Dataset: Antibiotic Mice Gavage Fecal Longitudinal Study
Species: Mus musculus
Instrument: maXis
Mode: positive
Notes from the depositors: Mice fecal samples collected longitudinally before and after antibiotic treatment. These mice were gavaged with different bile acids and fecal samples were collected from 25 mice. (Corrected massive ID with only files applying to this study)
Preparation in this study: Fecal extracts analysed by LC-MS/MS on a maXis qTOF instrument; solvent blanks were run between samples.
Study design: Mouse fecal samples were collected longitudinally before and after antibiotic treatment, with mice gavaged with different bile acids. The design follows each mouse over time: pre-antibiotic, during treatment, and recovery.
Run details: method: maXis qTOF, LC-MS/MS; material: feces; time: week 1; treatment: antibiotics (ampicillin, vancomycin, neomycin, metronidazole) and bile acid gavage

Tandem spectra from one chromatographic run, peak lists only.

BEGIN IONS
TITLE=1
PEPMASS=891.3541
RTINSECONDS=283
177.0555 100
291.1337 76
382.1377 20
181.0501 20
178.0578 18
579.1879 18
387.1501 17
292.1363 12
413.1293 12
873.3458 11
433.1391 10
609.1825 10
401.1331 9
415.1466 9
213.1233 9
381.1342 9
439.1918 9
383.1467 9
453.1685 8
403.1409 8
565.2089 8
145.0296 8
580.1919 8
415.1256 8
441.2091 6
581.1943 6
174.0517 6
591.1915 6
END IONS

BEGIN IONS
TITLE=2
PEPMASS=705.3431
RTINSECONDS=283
208.0596 100
190.0488 44
162.0538 26
480.2805 17
177.0517 15
126.0228 14
229.1454 8
120.0794 7
209.0648 6
207.0648 6
462.2571 6
172.1233 6
463.2590 6
414.1798 5
401.1708 5
355.2669 5
263.1410 4
509.6636 4
191.0702 4
271.2067 4
177.1102 4
299.1393 4
462.2910 4
303.2090 4
121.1054 4
91.0486 4
227.1344 4
316.0334 4
END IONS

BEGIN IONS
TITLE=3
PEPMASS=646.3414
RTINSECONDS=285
177.0555 100
498.2634 72
234.1136 54
322.2080 44
468.2444 41
305.1883 37
263.1386 36
499.2602 29
480.2487 27
356.2173 27
147.0419 27
367.1222 20
450.2343 20
357.2191 19
191.0667 18
395.2899 18
204.1035 17
167.0693 15
116.0697 15
211.1432 15
312.1919 13
120.0814 13
145.0301 12
306.1870 12
205.0880 11
165.0912 11
469.2542 11
181.0521 11
END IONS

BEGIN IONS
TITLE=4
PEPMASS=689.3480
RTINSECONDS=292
192.0653 100
146.0589 45
337.2535 29
174.0549 27
184.0731 25
126.0211 17
480.2817 15
263.1374 12
271.1688 11
186.0893 9
177.0543 9
462.2700 9
208.0635 9
251.1356 9
287.1680 9
128.0155 8
115.0858 7
447.2775 7
316.1577 7
463.2830 7
344.1672 7
241.1888 7
373.2693 7
410.2206 7
355.2684 6
120.0830 6
187.0775 6
275.1487 6
END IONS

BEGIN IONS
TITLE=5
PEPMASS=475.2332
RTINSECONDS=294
171.1171 100
299.1993 54
183.1177 32
145.1018 28
131.0862 16
300.2018 16
172.1221 10
253.1965 10
197.1312 9
147.1181 7
157.1059 7
146.1039 6
148.0566 6
121.1028 5
81.0735 4
281.1848 4
130.0602 4
129.0717 4
163.0744 4
143.0854 4
113.0271 4
184.1158 4
211.1437 4
173.1353 4
238.1805 3
159.0344 3
141.0142 3
119.0883 3
END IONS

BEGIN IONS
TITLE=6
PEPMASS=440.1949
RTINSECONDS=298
177.0550 100
145.0282 26
325.1076 14
178.0566 8
265.1511 5
351.0858 5
291.1331 5
117.0362 4
326.1158 4
307.0956 3
146.0306 3
149.0595 3
END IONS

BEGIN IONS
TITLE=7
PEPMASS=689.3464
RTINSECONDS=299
192.0645 100
146.0621 34
174.0555 26
177.0576 22
462.2675 21
126.0221 17
337.2582 15
263.1349 10
193.0695 10
147.0611 9
207.0624 8
463.2752 7
213.1664 7
208.0608 7
480.2859 7
175.0581 7
190.0499 6
105.0712 6
291.1049 5
552.2333 5
355.2658 5
184.0722 5
480.2335 5
128.0125 5
201.1671 5
135.1161 4
523.3160 4
221.1273 4
END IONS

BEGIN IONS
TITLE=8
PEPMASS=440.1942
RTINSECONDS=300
177.0550 100
145.0284 28
178.0571 13
325.1031 7
422.1579 5
351.0838 5
265.1499 4
440.1879 3
308.0671 3
117.0340 3
END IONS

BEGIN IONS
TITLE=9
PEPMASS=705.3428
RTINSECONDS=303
462.2672 100
337.2537 45
208.0602 43
463.2684 41
190.0512 22
319.2423 21
338.2590 14
177.0580 14
227.1382 13
215.1368 13
162.0547 11
241.1934 10
352.1599 7
213.1660 6
227.1816 6
530.2512 6
339.1707 5
209.0663 5
126.0225 5
133.1048 5
354.1711 5
148.0048 5
464.2768 4
120.0832 4
355.2628 4
462.1597 4
263.1353 4
159.1121 4
END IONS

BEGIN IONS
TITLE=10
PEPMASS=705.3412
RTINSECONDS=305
462.2677 100
337.2519 66
208.0616 47
463.2684 32
162.0548 22
338.2542 21
227.1441 19
319.2393 18
190.0491 16
126.0214 13
263.1395 12
209.1330 12
148.0029 9
228.0513 9
215.1393 9
530.2496 8
464.2659 7
227.1777 7
213.1604 6
120.0829 6
191.1055 6
229.1545 6
462.2085 5
161.1359 4
293.2012 4
177.0537 4
159.1209 4
354.1694 4
END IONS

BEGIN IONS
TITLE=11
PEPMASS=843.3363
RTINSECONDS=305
177.0554 100
367.1157 27
353.1028 23
207.0622 18
291.1287 16
263.1378 15
335.0908 14
213.0545 13
368.1211 12
209.0788 9
289.1190 9
583.2651 8
440.1983 7
584.2518 7
191.0623 6
145.0280 6
183.1478 6
759.2917 6
215.1310 5
144.0690 5
441.1976 5
217.1200 5
232.1098 5
369.1323 5
515.1371 5
170.1256 5
259.1454 5
277.0867 4
END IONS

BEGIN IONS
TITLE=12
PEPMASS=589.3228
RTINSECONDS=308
220.0958 100
416.3374 22
218.1530 17
177.0522 15
267.1707 13
333.1805 12
221.1019 12
307.0969 10
176.1077 10
222.0602 9
293.0767 8
331.2383 8
289.1875 8
359.2320 8
141.0163 7
145.0278 7
265.1537 7
199.1831 7
148.0011 6
361.1632 6
209.1283 6
325.1081 6
287.1140 6
265.0892 6
121.1033 6
335.1556 5
165.0890 5
267.1424 5
END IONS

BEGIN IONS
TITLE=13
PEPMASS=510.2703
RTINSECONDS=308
220.1443 100
151.0748 95
152.0827 33
191.1089 22
175.0752 20
116.0701 19
177.1267 15
120.0828 13
144.1027 13
205.1146 11
153.0699 10
189.0875 10
137.0622 9
135.1155 9
187.1510 9
279.1679 8
213.1599 8
279.1950 8
275.1998 8
221.1559 7
136.0802 7
217.0844 7
190.0956 7
147.0449 7
276.2016 7
160.0446 7
508.2979 7
145.1060 7
END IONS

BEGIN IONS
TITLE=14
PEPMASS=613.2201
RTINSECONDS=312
177.0541 100
145.0286 24
178.0576 12
420.1431 8
369.1795 7
341.1888 7
437.1773 6
359.2023 5
165.0896 5
179.0646 5
141.0231 5
416.3242 5
110.0763 5
123.0790 4
175.1101 4
398.3118 4
166.0837 4
438.1706 4
422.3271 4
97.0646 4
419.1594 4
149.1362 4
117.0355 3
196.0592 3
399.3215 3
378.0997 3
173.0968 3
354.2557 3
END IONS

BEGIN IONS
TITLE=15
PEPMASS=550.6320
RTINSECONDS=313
550.6299 100
123.0470 22
306.2154 19
305.2090 17
298.3474 17
120.0802 15
193.0929 12
547.2939 12
177.0520 12
467.3300 11
296.3391 9
279.1464 9
121.0958 9
213.1542 9
184.0742 8
116.0697 7
146.0999 7
501.2676 7
447.2713 7
201.1258 7
391.3229 7
408.2551 7
319.1222 7
144.0481 7
468.3318 6
261.0885 6
104.0531 6
259.1835 6
END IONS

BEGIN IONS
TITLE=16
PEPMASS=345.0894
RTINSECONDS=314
228.0464 100
182.0603 36
229.0508 28
165.0869 12
166.0647 8
85.0299 7
115.0389 5
194.0355 5
230.0381 5
332.1354 5
146.0615 4
199.0423 4
127.0559 4
152.0695 4
123.1181 4
166.9863 4
195.0643 4
173.0133 4
118.0793 3
147.1123 3
227.9730 3
133.0615 3
167.0666 3
191.1028 3
239.0339 3
154.0634 3
211.0900 3
110.0730 3
END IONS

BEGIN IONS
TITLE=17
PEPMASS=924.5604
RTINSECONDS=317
466.3130 100
379.2957 97
467.3183 49
361.2817 30
380.2995 30
362.2862 15
921.9965 13
208.0638 10
148.0582 6
155.0806 6
383.3298 6
311.2159 6
380.1996 5
195.1135 5
544.3204 5
381.1960 5
614.2822 5
476.2985 5
381.2981 5
395.2796 5
466.2634 5
407.2487 5
396.2943 5
315.0785 5
384.2651 5
593.2420 5
279.2328 4
385.1151 4
END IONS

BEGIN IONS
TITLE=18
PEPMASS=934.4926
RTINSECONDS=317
379.2962 100
263.1397 42
416.2225 20
380.2932 18
269.1425 14
264.1400 14
557.2957 12
672.3645 12
361.2837 11
531.2708 11
704.3630 10
819.4287 10
116.0700 10
381.3050 9
261.1536 9
529.2986 8
395.2936 6
934.4888 6
532.2837 6
553.3470 6
362.2769 6
382.2375 5
257.1167 5
673.3691 5
511.2776 5
530.2969 5
253.1517 5
344.2526 5
END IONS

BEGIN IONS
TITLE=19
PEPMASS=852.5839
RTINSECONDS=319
379.2946 100
361.2848 47
380.2969 24
362.2886 12
365.3163 8
359.2318 5
229.1548 5
381.3057 4
344.2612 3
383.3267 3
363.2904 3
END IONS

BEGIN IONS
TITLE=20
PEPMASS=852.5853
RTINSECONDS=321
379.2934 100
361.2833 57
380.2972 24
365.3184 12
362.2862 11
246.1519 5
496.2777 4
177.0562 4
359.2333 4
344.2542 3
290.2115 3
383.3291 3
263.1395 2
375.3249 2
381.2966 2
426.2787 2
147.0429 2
147.0830 2
229.1542 2
348.2863 2
END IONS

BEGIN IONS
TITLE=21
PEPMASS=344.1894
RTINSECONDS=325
239.1453 100
240.1502 33
222.1839 28
127.0217 14
240.1914 11
139.0222 11
126.0065 9
169.1040 9
241.1409 8
284.1704 7
206.1874 7
107.0831 7
113.0130 7
262.1781 7
223.1761 6
95.0704 6
129.0705 6
91.0614 6
159.0750 5
137.1284 5
119.0456 5
151.0150 4
124.0290 4
135.1095 4
99.0132 4
200.1595 4
210.0748 4
105.0634 4
END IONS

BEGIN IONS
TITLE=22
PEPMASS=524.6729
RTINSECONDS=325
160.0433 100
333.0907 38
106.0673 25
522.5976 16
506.3281 11
161.0448 9
324.1308 9
208.1068 7
488.3174 7
381.1594 6
259.0704 6
116.0721 6
114.0365 6
293.1400 5
217.0635 5
122.0287 5
107.0677 5
201.0661 5
296.1437 5
348.2478 5
241.0598 4
507.3387 4
399.2614 4
163.0850 4
191.0813 4
214.0705 4
367.2996 4
173.0683 4
END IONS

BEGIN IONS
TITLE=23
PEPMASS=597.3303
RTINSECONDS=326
238.0857 100
210.0909 49
323.1740 24
351.1704 23
256.0967 21
239.0895 20
228.1022 12
211.0932 10
116.0717 9
324.1752 6
229.1538 5
232.1704 4
352.1688 4
295.1826 4
369.1786 3
350.1801 3
325.1822 3
215.1675 3
212.0958 3
162.0538 3
177.0937 2
175.1105 2
561.2888 2
345.2543 2
199.1109 2
240.0849 2
343.1994 2
128.0744 2
END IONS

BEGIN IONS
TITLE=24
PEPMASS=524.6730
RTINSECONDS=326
160.0429 100
333.0916 42
522.6022 31
106.0630 15
506.3370 15
201.0682 12
259.0683 11
122.0255 11
114.0403 10
522.3301 9
334.0965 9
243.1210 8
293.1452 8
489.3272 7
217.0678 7
349.2859 7
191.0843 7
208.1066 7
522.2473 6
162.0338 6
399.2682 6
407.1412 6
265.1283 5
336.1372 5
158.1013 5
196.0682 5
509.2841 5
420.1794 5
END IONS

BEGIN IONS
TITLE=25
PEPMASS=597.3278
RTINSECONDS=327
238.0858 100
210.0912 50
323.1750 33
256.0976 24
197.0780 18
239.0869 18
232.1699 17
351.1724 11
228.0995 10
211.0953 10
324.1797 9
177.0544 8
198.0835 7
352.1726 7
229.1513 6
86.0968 6
107.0531 5
147.1192 5
116.0706 5
295.1786 4
144.0663 4
230.1111 3
227.1111 3
228.0735 3
305.2253 3
108.0425 3
191.1043 3
209.0805 3
END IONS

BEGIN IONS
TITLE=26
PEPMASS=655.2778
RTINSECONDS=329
655.2792 100
165.0905 18
177.0562 13
207.0614 11
126.0212 10
279.0984 10
413.2074 8
481.2971 8
133.1000 7
230.1196 7
174.1344 7
184.0730 7
334.2305 6
394.2024 6
253.2042 6
462.2798 6
461.2713 6
156.1339 6
163.0741 6
175.1494 6
239.1755 6
362.1966 6
477.1468 6
305.1820 6
216.0681 5
271.1826 5
147.0507 5
293.2489 5
END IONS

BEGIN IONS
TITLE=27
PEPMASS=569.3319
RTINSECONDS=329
200.1072 100
313.1882 32
341.1822 13
314.1914 10
228.1016 9
201.1094 8
268.1651 7
120.0796 6
173.1190 6
116.0723 5
227.0995 5
393.3208 5
165.0887 4
211.1049 4
191.1116 4
199.1493 4
170.0945 4
93.0743 4
209.1240 3
228.1461 3
313.1323 3
93.0626 3
342.1928 3
81.0733 3
149.0131 3
398.2549 3
222.1823 3
225.1012 3
END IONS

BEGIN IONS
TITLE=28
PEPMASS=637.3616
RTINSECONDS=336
151.0747 100
191.1030 28
175.0767 25
205.1278 17
635.3914 16
291.0804 15
177.0904 12
189.1688 12
109.1021 12
206.1199 11
152.0806 10
192.1089 9
308.1665 9
116.0720 9
177.0534 9
443.3554 9
86.0977 8
190.1645 8
215.1803 8
563.3708 8
109.1286 8
107.0817 7
119.0836 7
241.1850 7
405.2750 7
161.0993 7
165.0948 7
184.0755 7
END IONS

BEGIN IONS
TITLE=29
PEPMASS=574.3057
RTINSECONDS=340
494.3466 100
333.2401 84
123.0452 40
495.3516 32
334.2446 23
435.2744 22
85.0296 16
144.1011 8
137.0582 7
495.2911 7
436.2805 7
149.0611 5
111.0446 5
147.0434 5
147.1170 5
141.0186 4
203.1783 4
305.2561 4
351.2446 4
496.3552 4
193.1240 4
399.2561 4
159.1203 4
175.1096 4
165.0917 4
224.1573 4
335.2387 3
120.0816 3
END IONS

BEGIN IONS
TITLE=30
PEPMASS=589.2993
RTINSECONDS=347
589.3024 100
492.2497 40
379.1615 30
446.2510 13
266.0783 12
185.1319 11
333.1656 9
493.2408 7
141.0199 6
160.1193 6
274.1818 6
360.1784 6
165.0871 6
107.0857 5
85.0296 5
447.2352 5
120.0841 5
288.1334 5
159.0292 5
251.1384 5
361.1603 5
474.2493 5
187.1485 5
198.0884 4
398.3442 4
147.1180 4
380.1646 4
321.1612 4
END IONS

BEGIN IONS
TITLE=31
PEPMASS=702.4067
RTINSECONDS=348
333.1812 100
334.1798 18
287.1637 11
229.1543 7
446.2667 6
430.2216 5
184.0737 4
227.1770 4
149.1326 4
474.2581 4
587.3316 4
299.1246 4
428.2577 4
298.1578 4
315.1693 4
333.1024 4
121.1009 3
304.2674 3
475.2697 3
182.0583 3
527.2180 3
209.1575 3
475.2444 3
159.0926 3
305.2401 3
195.0660 3
222.0470 3
243.1516 3
END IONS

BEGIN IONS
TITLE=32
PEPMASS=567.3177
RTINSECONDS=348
226.0851 100
198.0906 60
227.0910 14
116.0717 8
199.0971 8
339.1722 7
86.0975 6
311.1718 4
191.1077 4
247.0970 3
229.1555 3
167.0715 2
170.0988 2
END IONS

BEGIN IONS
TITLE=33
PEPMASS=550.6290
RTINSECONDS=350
550.6285 100
151.0750 4
373.2347 4
183.1488 4
205.1197 4
217.0852 3
147.0424 3
295.1405 3
97.1011 3
175.0835 3
221.1874 3
305.1458 3
241.1241 2
300.1623 2
324.1703 2
277.1528 2
135.1235 2
221.1392 2
306.1887 2
110.0726 2
247.0979 2
466.2001 2
233.1395 2
516.3868 2
349.2787 2
126.0224 2
131.0751 2
423.2284 2
END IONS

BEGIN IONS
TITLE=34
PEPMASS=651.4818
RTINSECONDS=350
337.2342 100
338.2373 24
473.3232 19
335.2197 10
439.3476 9
339.2376 7
86.0991 7
219.1750 7
397.3425 6
649.3886 6
179.0717 6
173.1327 5
203.1679 5
438.3209 5
445.1877 5
475.3461 5
199.0277 5
163.1121 5
272.0909 5
361.2819 5
205.1551 4
121.1007 4
300.1423 4
275.2041 4
177.0962 4
233.1641 4
135.1198 4
178.0949 4
END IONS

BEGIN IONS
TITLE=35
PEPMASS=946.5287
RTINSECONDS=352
263.1382 100
577.3018 76
716.4067 63
525.3093 59
412.2227 56
569.3434 49
462.2394 48
315.1715 45
541.3322 44
229.1513 41
831.4716 40
287.1773 33
603.3234 28
438.2365 27
463.2563 25
578.3090 25
717.4039 23
428.2562 22
116.0708 21
832.4747 21
718.3796 20
640.3633 20
526.3107 19
456.2415 16
570.3395 15
384.2289 15
413.2290 15
569.2985 13
END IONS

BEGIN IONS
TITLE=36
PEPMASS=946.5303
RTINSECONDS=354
263.1375 100
462.2398 79
315.1701 58
577.3004 58
569.3344 42
716.4030 42
229.1533 42
525.3130 34
541.3370 32
428.2561 32
412.2249 30
116.0717 28
831.4677 27
456.2509 23
463.2432 22
570.3348 20
438.2411 18
578.3124 18
603.3297 18
832.4763 16
287.1731 16
316.1738 16
542.3371 14
717.4032 14
497.3123 14
640.3746 14
384.2298 13
684.4022 13
END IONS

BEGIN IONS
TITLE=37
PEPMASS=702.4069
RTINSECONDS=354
333.1803 100
334.1860 19
287.1729 12
474.2580 7
229.1536 7
446.2630 4
587.3414 4
116.0726 4
447.2746 3
227.1680 3
523.3861 3
588.3481 3
430.2472 2
199.1835 2
335.1829 2
475.2622 2
315.1702 2
END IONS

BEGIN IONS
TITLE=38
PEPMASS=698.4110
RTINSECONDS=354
333.1815 100
522.3770 20
474.2578 13
287.1727 10
297.1662 7
446.2686 7
523.3864 7
410.2763 6
243.1559 6
524.3787 5
229.1633 5
463.2956 5
116.0733 5
587.3558 5
259.1811 5
361.2737 5
362.1699 4
698.4117 4
277.2262 4
269.1778 4
334.1763 4
169.0605 4
402.2267 4
123.0485 3
387.1762 3
314.1794 3
184.0536 3
156.0798 3
END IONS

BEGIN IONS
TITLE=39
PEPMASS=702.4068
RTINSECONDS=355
333.1808 100
334.1822 19
287.1750 11
474.2603 10
229.1539 6
446.2675 6
116.0705 4
361.1744 4
335.1836 3
199.1789 3
297.1590 3
402.2452 3
430.2354 2
315.1686 2
END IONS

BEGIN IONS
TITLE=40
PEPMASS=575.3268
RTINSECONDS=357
271.1788 100
272.1841 24
206.0989 23
299.1741 22
399.2531 22
319.1821 19
229.1564 17
124.1135 13
172.1152 11
300.1808 11
165.0917 11
146.1010 10
412.2554 9
158.0944 8
141.0205 8
320.1836 7
136.0766 7
116.0696 7
265.1717 6
95.0862 6
173.1228 6
159.0949 6
272.1566 6
149.1299 6
381.3099 5
271.1377 5
133.0857 5
147.0813 5
END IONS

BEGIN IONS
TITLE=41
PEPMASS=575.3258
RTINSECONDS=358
271.1794 100
299.1730 40
272.1812 25
319.1811 23
158.0959 14
399.2495 13
206.1007 13
229.1516 12
300.1782 11
165.0881 9
172.1156 9
124.1140 8
320.1947 5
400.2513 5
116.0731 4
412.2568 4
147.1167 3
347.1725 3
349.2050 3
151.0750 2
273.1776 2
319.1277 2
230.1581 2
139.1056 2
END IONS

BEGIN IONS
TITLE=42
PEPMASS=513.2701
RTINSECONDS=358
123.0450 100
305.2109 48
147.0421 26
306.2130 20
277.2165 17
124.0480 9
189.0552 7
329.2087 6
340.2668 6
149.0608 6
95.0864 5
227.1035 5
151.0808 5
105.0714 5
287.2077 5
177.0578 5
173.0559 4
337.2377 4
337.2692 4
381.2131 4
141.0105 4
278.2216 4
173.1341 4
95.0518 4
148.0428 4
163.0765 4
221.1307 3
245.0401 3
END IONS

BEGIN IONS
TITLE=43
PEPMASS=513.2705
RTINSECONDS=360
123.0438 100
305.2109 62
147.0438 36
189.0627 17
329.2142 17
111.0467 14
340.2633 13
381.2005 12
337.2448 12
161.0608 12
163.0748 11
277.2146 11
124.0470 10
107.0868 9
138.0581 9
149.0604 9
177.0519 9
170.0983 9
184.0860 8
306.2132 8
342.2802 8
217.1261 8
86.0930 8
177.0882 7
185.1363 7
325.2083 7
179.0563 7
148.0520 7
END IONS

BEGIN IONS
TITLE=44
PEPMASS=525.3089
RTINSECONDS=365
184.0756 100
269.1647 41
185.0783 14
270.1711 9
523.6022 5
298.1583 5
189.1306 4
297.1606 4
522.5909 3
199.1811 3
120.0796 3
156.0826 3
116.0693 3
235.0968 3
145.1012 3
369.1186 2
217.0766 2
226.1539 2
522.6265 2
END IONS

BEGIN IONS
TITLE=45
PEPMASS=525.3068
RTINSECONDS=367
184.0750 100
269.1646 48
185.0782 14
297.1586 10
270.1638 9
522.6119 7
161.1378 5
116.0712 5
523.6003 5
123.0440 5
227.1352 5
151.1199 4
310.2641 4
162.0920 4
291.1548 4
173.1314 4
163.1469 4
137.1325 4
175.0698 4
203.0686 4
181.1209 3
239.1417 3
307.1396 3
258.1018 3
361.2607 3
129.1087 3
297.8760 3
160.0474 3
END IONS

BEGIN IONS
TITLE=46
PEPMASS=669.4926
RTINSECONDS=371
669.4884 100
165.0905 5
192.0601 4
171.1192 4
381.3179 4
277.2257 4
622.0377 3
199.0176 3
187.0788 3
327.1681 3
146.0288 3
151.0785 3
189.1755 3
364.2484 2
511.2041 2
495.3222 2
189.0895 2
269.1826 2
337.2147 2
214.1491 2
622.0797 2
582.3104 2
143.1099 2
150.1360 2
184.1674 2
293.1340 2
341.2274 2
466.3121 2
END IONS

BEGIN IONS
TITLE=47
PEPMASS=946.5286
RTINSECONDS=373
462.2382 100
263.1388 98
577.3013 92
716.4027 84
569.3332 84
831.4657 67
525.3054 60
412.2227 55
315.1703 51
229.1549 51
428.2553 47
541.3379 41
832.4682 40
717.4039 34
463.2422 34
578.3062 32
603.3168 31
570.3383 29
718.3867 26
684.4029 25
456.2498 25
526.3121 23
497.3143 22
438.2391 21
640.3688 19
384.2286 19
946.5287 19
551.3206 18
END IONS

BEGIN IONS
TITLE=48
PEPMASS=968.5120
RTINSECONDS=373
968.5123 100
133.0601 6
549.2839 4
924.4904 4
925.4671 3
595.2867 3
583.2644 2
853.4662 2
555.2542 2
871.4639 2
926.4814 2
400.2834 2
200.0436 2
293.2496 2
368.2757 2
313.2574 2
172.1110 2
442.3582 2
619.3798 2
433.3381 1
335.2194 1
550.2769 1
966.4637 1
207.1434 1
328.1224 1
445.3505 1
549.2368 1
99.0809 1
END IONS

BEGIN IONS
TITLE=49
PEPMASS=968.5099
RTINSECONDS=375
968.5096 100
595.2909 12
549.2632 5
313.2755 5
925.4976 5
368.2733 4
133.0616 4
415.2164 4
555.2938 3
182.0701 3
550.2122 3
195.0476 3
596.1426 3
706.3837 3
853.4423 3
196.1296 3
374.2290 2
607.4161 2
713.4385 2
501.2976 2
400.2973 2
412.2689 2
513.3179 2
575.3279 2
177.1274 2
END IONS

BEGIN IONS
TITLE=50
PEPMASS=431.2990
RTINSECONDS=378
431.2995 100
165.0906 16
135.1227 6
130.0525 6
315.0443 5
118.0677 5
133.0445 5
169.1044 5
225.0987 5
137.0549 4
209.1908 4
191.1855 4
172.1237 4
137.0979 4
147.1153 4
177.0507 4
185.1289 4
119.0812 4
145.1032 4
162.0596 4
119.0508 4
121.0866 4
105.0712 4
282.2801 4
END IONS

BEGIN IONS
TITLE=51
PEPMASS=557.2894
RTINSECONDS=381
123.0429 100
361.2750 96
147.0448 63
385.2764 50
98.9843 41
185.1297 37
362.2769 30
203.0710 23
155.0086 22
333.2774 22
124.0486 21
95.0867 20
386.2683 19
119.0873 18
131.0843 18
465.2660 15
145.0993 14
195.1193 14
143.0839 13
147.1069 13
105.0663 13
183.1191 13
199.1463 13
427.2785 12
93.0713 12
211.1424 12
379.2855 12
121.0992 12
END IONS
